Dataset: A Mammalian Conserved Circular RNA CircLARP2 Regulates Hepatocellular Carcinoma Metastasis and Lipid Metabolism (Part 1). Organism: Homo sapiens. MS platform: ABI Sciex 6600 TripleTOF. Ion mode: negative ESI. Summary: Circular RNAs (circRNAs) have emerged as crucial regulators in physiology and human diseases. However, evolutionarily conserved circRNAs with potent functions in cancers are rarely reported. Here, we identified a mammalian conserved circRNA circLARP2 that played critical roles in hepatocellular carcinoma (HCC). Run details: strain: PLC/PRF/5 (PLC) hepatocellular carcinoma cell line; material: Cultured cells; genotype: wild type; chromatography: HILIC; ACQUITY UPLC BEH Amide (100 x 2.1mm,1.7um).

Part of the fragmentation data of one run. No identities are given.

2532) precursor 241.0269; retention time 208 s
123.976:50  140.019:100  155.033:50

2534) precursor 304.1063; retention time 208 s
92.026:4  108.018:4  135.031:100  136.032:14  172.055:3  267.078:4  268.076:10

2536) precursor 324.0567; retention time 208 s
92.028:21  92.926:10  134.061:10  135.028:100  152.066:10  173.066:10  263.048:10  267.072:52  267.088:10  269.073:10

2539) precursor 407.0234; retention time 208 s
135.033:100  193.976:20  297.072:20  314.095:20  356.112:20  371.040:80  371.059:40  388.881:20

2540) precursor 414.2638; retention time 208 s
92.024:20  92.929:20  96.009:40  114.021:20  135.033:100  146.854:20  224.947:20  255.091:40  256.093:80  278.996:20  279.014:20  299.229:20  371.038:20  376.124:20  414.262:20

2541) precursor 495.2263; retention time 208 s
92.928:20  116.068:20  163.088:20  170.026:20  208.844:20  247.109:20  256.084:20  359.104:20  407.191:20  451.200:100

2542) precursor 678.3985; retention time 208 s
142.966:12  152.982:12  171.098:12  195.979:25  307.102:12  312.724:12  419.236:12  437.278:12  451.179:12  451.203:25  489.479:12  519.993:12  591.335:37  591.366:100  592.361:12

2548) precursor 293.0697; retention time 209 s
43.002:17  92.025:9  134.018:9  135.030:100  136.037:17  137.034:9  149.051:17  203.073:9  203.085:17  231.045:17  231.060:26  249.059:9

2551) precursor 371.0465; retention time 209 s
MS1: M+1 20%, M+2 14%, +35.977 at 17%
95.014:50  135.022:50  135.033:100  142.981:50  231.058:50  263.162:50  267.076:50  280.204:50

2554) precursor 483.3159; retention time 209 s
125.945:9  127.054:19  142.967:9  145.057:9  202.829:9  226.207:19  226.224:9  229.129:19  255.087:19  266.202:9  307.965:9  337.246:9  447.153:19  447.195:9  465.289:9  483.319:100

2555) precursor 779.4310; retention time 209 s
226.222:6  483.307:11  483.337:11  779.426:100

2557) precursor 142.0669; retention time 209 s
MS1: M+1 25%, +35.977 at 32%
142.065:100

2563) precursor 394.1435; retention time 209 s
91.057:33  171.111:33  181.050:33  224.097:33  229.135:100  255.089:100  285.082:67  296.085:33  324.171:33  358.165:33

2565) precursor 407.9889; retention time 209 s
87.976:67  123.948:67  130.086:33  140.975:100  142.974:67  155.063:33  193.980:33  195.981:67  208.106:33  246.979:33  252.086:33  252.100:33  364.203:33  372.208:33

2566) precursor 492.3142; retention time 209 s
89.974:50  94.924:50  140.975:100  142.969:50  144.967:100  144.979:50  154.062:50  195.975:50  197.969:100  199.963:50  233.944:50  305.973:50

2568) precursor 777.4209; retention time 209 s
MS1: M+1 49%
563.312:6  650.373:11  777.426:100

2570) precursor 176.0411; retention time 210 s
117.931:50  131.035:100

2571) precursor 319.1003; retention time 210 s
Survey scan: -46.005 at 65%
46.998:40  99.057:20  141.068:40  147.054:20  147.064:40  151.033:40  180.040:40  189.068:100  283.071:20

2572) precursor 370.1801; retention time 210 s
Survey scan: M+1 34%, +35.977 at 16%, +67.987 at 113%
74.023:50  78.958:50  111.054:50  135.033:100  189.066:50  201.045:50  213.015:50  233.166:100  265.100:50  274.193:50  275.183:100  277.175:50  292.198:100  324.176:50  336.204:100

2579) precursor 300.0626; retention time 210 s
92.926:50  110.058:50  119.042:50  148.074:100  148.083:50  154.051:50  180.062:50  213.060:100

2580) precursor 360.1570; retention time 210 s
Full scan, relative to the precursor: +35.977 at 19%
41.997:20  46.996:40  58.027:20  74.028:100  92.926:20  94.924:20  122.027:20  141.063:20  143.119:60  148.025:40  151.044:40  152.064:20  169.091:40  178.084:40  217.137:20  226.085:80  226.146:20  269.055:20  273.108:40  274.159:20

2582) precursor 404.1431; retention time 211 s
74.031:50  94.920:50  138.052:50  164.073:100  181.057:50  220.099:50  255.089:100  368.142:50

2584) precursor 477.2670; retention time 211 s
140.973:10  212.075:10  241.070:10  255.087:100  256.084:10  273.152:10  299.978:10  329.222:10  375.117:10  397.148:10  433.236:10  477.265:10

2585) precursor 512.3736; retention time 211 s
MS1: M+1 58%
146.866:14  148.865:14  179.032:14  193.976:14  232.131:100  246.977:14  255.085:14  255.100:14  283.068:14  477.277:14  512.366:27

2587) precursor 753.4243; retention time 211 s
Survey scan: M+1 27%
283.255:9  685.343:9  751.406:82  753.421:100

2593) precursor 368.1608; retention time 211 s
73.041:50  87.970:50  107.048:50  128.036:50  147.040:50  158.053:50  164.070:100  203.067:50  220.097:50  327.127:50

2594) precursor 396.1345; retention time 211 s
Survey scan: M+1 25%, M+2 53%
74.021:50  128.044:50  178.090:50  226.085:50  296.087:50  324.181:50  334.077:50  360.149:50  360.160:50  360.192:100

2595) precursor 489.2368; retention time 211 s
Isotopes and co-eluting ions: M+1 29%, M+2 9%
116.070:4  141.105:2  142.972:4  155.080:2  173.089:3  185.092:4  189.068:49  193.982:2  195.971:3  203.105:4  213.087:2  246.988:2  250.972:2  254.177:2  286.169:4  301.982:3  373.212:4  415.229:4  459.223:100  460.226:9  471.233:4  489.237:37

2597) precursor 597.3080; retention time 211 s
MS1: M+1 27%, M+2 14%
142.971:25  189.070:25  195.977:25  197.969:25  239.000:25  300.982:25  301.975:25  302.979:50  373.217:25  409.978:25  437.246:25  459.217:75  489.215:50  489.256:50  490.223:50  597.310:100

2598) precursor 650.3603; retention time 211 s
255.231:32  268.794:16  307.085:16  391.218:16  409.233:16  419.259:16  459.211:16  459.229:16  563.325:100  563.355:65  570.303:16  597.296:16  597.323:16  606.178:16

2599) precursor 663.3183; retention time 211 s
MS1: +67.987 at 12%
255.222:10  548.259:10  548.279:31  548.296:10  563.308:21  563.348:21  645.291:10  650.355:21  663.316:100

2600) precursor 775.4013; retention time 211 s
563.315:33  663.316:67  663.359:67  663.388:33  674.458:33  688.499:67  775.398:100

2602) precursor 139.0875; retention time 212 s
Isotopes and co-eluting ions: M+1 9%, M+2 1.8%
95.978:100

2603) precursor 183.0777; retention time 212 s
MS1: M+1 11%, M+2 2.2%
42.001:100  109.015:50

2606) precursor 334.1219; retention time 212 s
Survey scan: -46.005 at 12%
92.029:10  108.018:4  135.033:100  267.072:4

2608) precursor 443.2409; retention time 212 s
140.985:100  195.973:100  236.068:100  248.982:100  399.263:100  413.267:100  413.285:100  443.246:100

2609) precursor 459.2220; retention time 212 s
140.977:100  142.974:33  189.078:33  193.970:67  246.983:33  299.978:33  381.227:33  459.223:67

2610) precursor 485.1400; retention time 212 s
116.070:20  146.866:20  193.980:20  224.063:20  447.162:100  449.155:20

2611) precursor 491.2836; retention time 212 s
89.964:33  123.950:33  130.088:33  140.975:33  144.962:33  179.081:33  191.069:33  193.974:67  195.977:100  197.969:33  228.094:33  248.982:100  249.971:33  250.977:67  252.968:33  301.977:67  303.975:67  305.963:33  429.229:33  461.194:33  461.221:100  461.251:67

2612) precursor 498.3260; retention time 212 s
70.945:50  87.970:25  89.970:50  123.947:25  125.945:25  140.970:50  140.983:75  142.976:100  144.962:25  193.974:50  193.988:25  195.973:100  197.967:25  250.985:50  301.975:100  303.978:50  354.984:50  356.980:50  409.983:50  460.974:50  461.233:50  491.247:50

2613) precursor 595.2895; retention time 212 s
87.970:33  142.974:33  178.952:33  195.966:33  281.249:33  299.986:33  300.965:33  302.986:33  435.241:33  461.212:33  595.282:100

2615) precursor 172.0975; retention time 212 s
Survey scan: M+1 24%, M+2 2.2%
130.089:100

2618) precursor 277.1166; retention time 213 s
87.049:33  91.058:33  130.088:67  144.871:33  182.152:67  199.189:100

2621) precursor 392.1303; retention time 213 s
116.068:100  140.972:100  144.865:100  164.066:100  193.974:100  195.977:100  261.117:100

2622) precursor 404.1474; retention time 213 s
98.022:50  135.030:50  181.054:50  181.069:100  285.120:50

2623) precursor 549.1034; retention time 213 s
121.025:67  165.018:100  549.102:33

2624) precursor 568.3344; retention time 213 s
142.971:20  146.859:20  193.980:20  195.977:20  212.833:20  228.137:60  246.977:20  258.137:40  302.984:20  354.976:20  453.274:20  462.973:20  538.326:40  568.332:100

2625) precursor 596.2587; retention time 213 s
140.972:50  270.800:100  301.972:50  303.978:100  354.973:50  411.983:50  436.251:50  509.232:50  568.315:100  568.352:50

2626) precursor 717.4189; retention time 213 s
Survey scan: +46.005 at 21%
571.005:7  596.242:7  596.270:14  687.397:7  717.411:100

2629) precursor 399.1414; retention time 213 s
74.025:50  129.097:50  130.088:50  143.048:50  255.096:50  267.053:50  267.074:100  355.283:50

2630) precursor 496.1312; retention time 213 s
70.939:20  72.942:20  87.968:20  87.977:20  125.946:20  135.035:40  140.973:40  140.987:40  142.964:20  146.865:20  193.980:40  202.059:60  246.979:20  248.977:20  267.065:60  267.081:40  283.109:20  288.768:20  293.063:20  299.993:40  300.977:20  360.093:100

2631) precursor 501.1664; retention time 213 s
70.949:50  87.976:50  89.972:75  125.948:75  127.946:50  140.975:50  142.974:100  144.967:75  170.058:50  177.032:50  195.979:75  197.969:50  197.977:50  250.979:50  275.104:50  301.987:50  303.971:50  305.980:75  354.989:75  356.988:50  389.139:50  409.989:50

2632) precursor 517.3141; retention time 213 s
70.944:14  72.944:21  87.972:28  89.969:28  125.946:28  140.980:35  142.971:100  144.969:21  178.946:14  193.978:47  195.983:50  197.973:43  248.984:21  250.974:28  301.977:35  302.979:21  303.971:21  304.978:28  305.973:21  354.976:21  356.972:21  358.990:21

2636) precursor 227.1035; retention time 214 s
46.998:50  82.067:50  92.929:50  94.925:50  128.071:50  148.042:100

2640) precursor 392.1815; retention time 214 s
89.966:50  144.874:100  164.072:100  172.099:50  172.112:50  180.064:50  195.975:50  196.109:50  219.148:50  362.163:100  374.154:50

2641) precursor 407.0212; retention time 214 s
123.945:25  135.030:100  140.982:50  142.967:25  164.073:25  172.109:25  193.976:25  213.001:25  239.002:25  292.078:25  371.030:25  371.054:100

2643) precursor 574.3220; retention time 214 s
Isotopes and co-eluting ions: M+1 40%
135.031:17  260.134:17  261.144:17  263.242:17  266.780:17  268.785:17  306.270:17  350.261:17  432.216:17  432.242:35  544.312:100  545.309:17  556.304:17

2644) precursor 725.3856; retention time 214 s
171.100:5  544.296:5  544.322:5  574.334:10  578.558:5  723.098:5  725.382:100

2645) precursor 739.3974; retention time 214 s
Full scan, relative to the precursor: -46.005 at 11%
725.318:7  725.374:69  725.416:21  726.381:14  739.391:100

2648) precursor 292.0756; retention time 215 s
42.003:25  130.088:50  135.030:100  148.015:25  213.038:50
